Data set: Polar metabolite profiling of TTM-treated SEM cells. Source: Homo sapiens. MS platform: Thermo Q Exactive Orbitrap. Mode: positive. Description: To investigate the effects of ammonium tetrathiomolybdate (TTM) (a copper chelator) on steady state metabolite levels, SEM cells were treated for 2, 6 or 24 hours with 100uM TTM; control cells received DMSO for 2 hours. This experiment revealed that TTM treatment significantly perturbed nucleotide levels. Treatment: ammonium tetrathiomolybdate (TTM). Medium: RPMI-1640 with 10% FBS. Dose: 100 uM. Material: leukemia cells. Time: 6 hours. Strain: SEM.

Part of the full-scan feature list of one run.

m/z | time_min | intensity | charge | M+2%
644.496 | 1.52 | 1.9e5 | - | -
457.322 | 1.52 | 1.9e5 | - | -
819.643 | 1.54 | 8.9e5 | - | -
429.290 | 1.54 | 6.7e5 | - | -
708.545 | 1.54 | 6.5e5 | - | -
443.306 | 1.54 | 6.2e5 | 1 | -
392.289 | 1.54 | 5.5e5 | - | -
343.155 | 1.54 | 5.2e5 | - | -
78.173 | 1.54 | 4.8e5 | - | -
415.274 | 1.54 | 4.4e5 | - | -
717.527 | 1.54 | 4.2e5 | - | -
796.585 | 1.56 | 7.7e5 | - | -
243.183 | 1.56 | 6.8e5 | - | -
846.668 | 1.56 | 6.1e5 | - | -
470.070 | 1.56 | 3.7e5 | - | -
578.389 | 1.56 | 2.3e5 | - | -
674.511 | 1.56 | 2.2e5 | - | -
729.563 | 1.58 | 2.1e5 | - | -
352.161 | 1.59 | 5.3e5 | - | -
388.213 | 1.59 | 4.2e5 | - | -
400.255 | 1.59 | 3.1e5 | - | -
109.101 | 1.59 | 2.9e5 | - | -
384.296 | 1.59 | 2.8e5 | - | -
207.175 | 1.59 | 2.3e5 | - | -
353.233 | 1.59 | 2.2e5 | - | -
291.253 | 1.59 | 1.9e5 | - | -
197.118 | 1.59 | 1.9e5 | - | -
731.607 | 1.61 | 1.0e6 | - | -
118.065 | 1.61 | 7.7e5 | - | -
791.628 | 1.61 | 7.1e5 | - | -
373.176 | 1.61 | 6.5e5 | - | -
736.579 | 1.61 | 5.3e5 | - | -
648.630 | 1.61 | 4.2e5 | - | -
411.286 | 1.61 | 3.7e5 | - | -
664.530 | 1.61 | 3.6e5 | - | -
749.586 | 1.61 | 3.2e5 | - | -
286.202 | 1.61 | 3.1e5 | - | -
776.644 | 1.61 | 3.1e5 | - | -
817.652 | 1.61 | 3.1e5 | - | -
144.175 | 1.61 | 2.8e5 | - | -
436.320 | 1.61 | 2.6e5 | - | -
630.554 | 1.61 | 2.0e5 | - | -
515.349 | 1.61 | 1.9e5 | - | -
475.014 | 1.63 | 5.0e5 | - | -
253.180 | 1.63 | 4.8e5 | - | -
105.034 | 1.63 | 4.4e5 | - | -
153.091 | 1.63 | 3.7e5 | - | -
293.196 | 1.63 | 3.6e5 | - | -
87.622 | 1.63 | 3.3e5 | - | -
125.096 | 1.63 | 2.8e5 | - | -
733.621 | 1.63 | 2.5e5 | - | -
530.290 | 1.63 | 2.3e5 | - | -
380.192 | 1.63 | 2.3e5 | - | -
756.587 | 1.63 | 2.2e5 | - | -
327.228 | 1.67 | 3.3e5 | - | -
449.351 | 1.69 | 9.6e5 | 1 | -
237.149 | 1.69 | 5.4e5 | - | -
239.128 | 1.69 | 4.6e5 | - | -
787.667 | 1.69 | 4.3e5 | - | -
249.149 | 1.69 | 1.6e5 | - | -
316.126 | 1.71 | 6.4e5 | - | -
356.244 | 1.71 | 4.0e5 | - | -
401.208 | 1.71 | 3.6e5 | - | -
191.165 | 1.71 | 3.6e5 | - | -
786.526 | 1.71 | 3.2e5 | - | -
313.144 | 1.71 | 2.7e5 | - | -
272.186 | 1.71 | 2.3e5 | - | -
314.233 | 1.71 | 2.3e5 | - | -
181.086 | 1.71 | 2.1e5 | - | -
784.664 | 1.71 | 2.0e5 | - | -
346.223 | 1.71 | 1.9e5 | - | -
800.653 | 1.71 | 1.9e5 | - | -
277.201 | 1.71 | 1.8e5 | - | -
665.533 | 1.71 | 1.7e5 | - | -
364.343 | 1.71 | 1.7e5 | - | -
267.159 | 1.73 | 5.3e5 | - | -
815.696 | 1.73 | 4.9e5 | - | -
473.266 | 1.73 | 4.6e5 | - | -
445.247 | 1.73 | 2.9e5 | - | -
316.212 | 1.73 | 2.9e5 | - | -
649.633 | 1.73 | 2.5e5 | - | -
700.528 | 1.73 | 1.6e5 | - | -
730.576 | 1.75 | 8.7e5 | 1 | -
502.042 | 1.75 | 5.3e5 | - | -
205.159 | 1.75 | 4.7e5 | - | -
281.140 | 1.75 | 3.2e5 | - | -
123.081 | 1.75 | 2.7e5 | - | -
319.227 | 1.75 | 2.3e5 | - | -
399.359 | 1.75 | 1.9e5 | - | -
113.060 | 1.75 | 1.8e5 | - | -
319.285 | 1.75 | 1.6e5 | - | -
525.376 | 1.77 | 4.7e5 | - | -
476.006 | 1.77 | 3.2e5 | - | -
446.994 | 1.77 | 2.9e5 | - | -
358.369 | 1.77 | 2.5e5 | - | -
522.357 | 1.79 | 1.0e6 | 1 | -
150.063 | 1.79 | 9.7e5 | - | -
496.341 | 1.79 | 8.8e5 | 1 | -
395.292 | 1.79 | 4.9e5 | - | -
732.609 | 1.79 | 4.7e5 | - | -
369.239 | 1.79 | 3.5e5 | - | -
502.294 | 1.79 | 3.0e5 | - | -
972.736 | 1.79 | 2.3e5 | - | -
239.165 | 1.79 | 2.1e5 | - | -
541.119 | 1.81 | 8.3e5 | 1 | -
266.175 | 1.81 | 6.1e5 | - | -
482.326 | 1.81 | 2.8e5 | - | -
284.186 | 1.81 | 2.3e5 | - | -
368.265 | 1.81 | 1.9e5 | - | -
211.097 | 1.81 | 1.9e5 | - | -
274.275 | 1.81 | 1.8e5 | - | -
195.102 | 1.82 | 4.8e5 | - | -
101.060 | 1.82 | 1.6e5 | - | -
285.170 | 1.84 | 4.1e5 | - | -
345.275 | 1.84 | 3.6e5 | - | -
253.144 | 1.84 | 3.5e5 | - | -
501.116 | 1.84 | 2.6e5 | - | -
279.181 | 1.84 | 2.3e5 | - | -
181.086 | 1.84 | 2.2e5 | - | -
167.107 | 1.84 | 2.2e5 | - | -
480.310 | 1.84 | 2.2e5 | - | -
816.704 | 1.84 | 2.0e5 | - | -
776.611 | 1.84 | 1.8e5 | - | -
193.159 | 1.84 | 1.7e5 | - | -
190.050 | 1.84 | 1.3e5 | - | -
207.138 | 1.84 | 1.3e5 | - | -
255.160 | 1.86 | 2.4e5 | - | -
300.217 | 1.86 | 1.5e5 | - | -
378.988 | 1.88 | 2.7e5 | - | -
330.228 | 1.88 | 2.4e5 | - | -
520.335 | 1.88 | 2.3e5 | - | -
326.254 | 1.88 | 2.2e5 | - | -
211.170 | 1.88 | 1.9e5 | - | -
283.154 | 1.88 | 1.8e5 | - | -
183.102 | 1.88 | 1.8e5 | - | -
577.386 | 1.88 | 1.4e5 | - | -
211.181 | 1.90 | 4.2e5 | - | -
254.176 | 1.90 | 1.7e5 | - | -
260.165 | 1.90 | 1.6e5 | - | -
220.134 | 1.90 | 1.6e5 | - | -
197.154 | 1.90 | 1.3e5 | - | -
234.149 | 1.90 | 1.2e5 | - | -
176.071 | 1.92 | 7.2e5 | - | -
181.123 | 1.92 | 3.9e5 | - | -
381.168 | 1.92 | 3.5e5 | - | -
229.200 | 1.92 | 2.5e5 | - | -
209.154 | 1.92 | 2.3e5 | - | -
163.133 | 1.92 | 1.8e5 | - | -
207.018 | 1.92 | 1.5e5 | - | -
310.231 | 1.92 | 1.4e5 | - | -
343.223 | 1.94 | 3.8e5 | - | -
371.327 | 1.94 | 3.3e5 | - | -
476.308 | 1.94 | 2.8e5 | - | -
250.063 | 1.94 | 2.7e5 | - | -
356.015 | 1.94 | 2.7e5 | - | -
155.107 | 1.94 | 2.0e5 | - | -
473.085 | 1.94 | 1.9e5 | - | -
782.606 | 1.94 | 1.8e5 | - | -
268.191 | 1.94 | 1.7e5 | - | -
267.180 | 1.94 | 1.2e5 | - | -
344.299 | 1.96 | 3.2e5 | - | -
286.249 | 1.96 | 2.6e5 | - | -
357.088 | 1.96 | 2.5e5 | - | -
207.160 | 1.96 | 2.3e5 | - | -
185.165 | 1.96 | 1.5e5 | - | -
194.085 | 1.96 | 1.1e5 | - | -
237.170 | 1.98 | 3.6e5 | - | -
154.991 | 1.98 | 2.4e5 | - | -
228.160 | 1.98 | 1.8e5 | - | -
309.127 | 2.00 | 2.6e5 | - | -
123.117 | 2.00 | 1.3e5 | - | -
537.168 | 2.00 | 1.3e5 | - | -
302.244 | 2.02 | 3.9e5 | - | -
289.249 | 2.04 | 2.6e5 | - | -
95.061 | 2.04 | 1.5e5 | - | -
244.191 | 2.06 | 9.1e5 | 1 | -
432.281 | 2.06 | 4.0e5 | - | -
240.233 | 2.06 | 2.7e5 | - | -
208.170 | 2.06 | 2.4e5 | - | -
269.186 | 2.06 | 2.2e5 | - | -
198.186 | 2.06 | 1.8e5 | - | -
222.149 | 2.06 | 1.2e5 | - | -
181.170 | 2.07 | 2.0e5 | - | -
207.150 | 2.07 | 1.8e5 | - | -
223.154 | 2.07 | 1.4e5 | - | -
388.255 | 2.09 | 5.0e5 | - | -
193.144 | 2.09 | 3.2e5 | - | -
236.048 | 2.09 | 2.3e5 | - | -
166.123 | 2.09 | 1.0e5 | - | -
265.165 | 2.11 | 1.2e5 | - | -
156.102 | 2.11 | 1.2e5 | - | -
251.176 | 2.13 | 4.6e5 | - | -
230.140 | 2.13 | 3.1e5 | - | -
401.350 | 2.13 | 3.1e5 | - | -
315.265 | 2.13 | 2.8e5 | - | -
427.097 | 2.13 | 2.5e5 | - | -
266.223 | 2.13 | 1.7e5 | - | -
445.384 | 2.13 | 1.6e5 | - | -
255.171 | 2.13 | 1.6e5 | - | -
117.091 | 2.13 | 1.6e5 | - | -
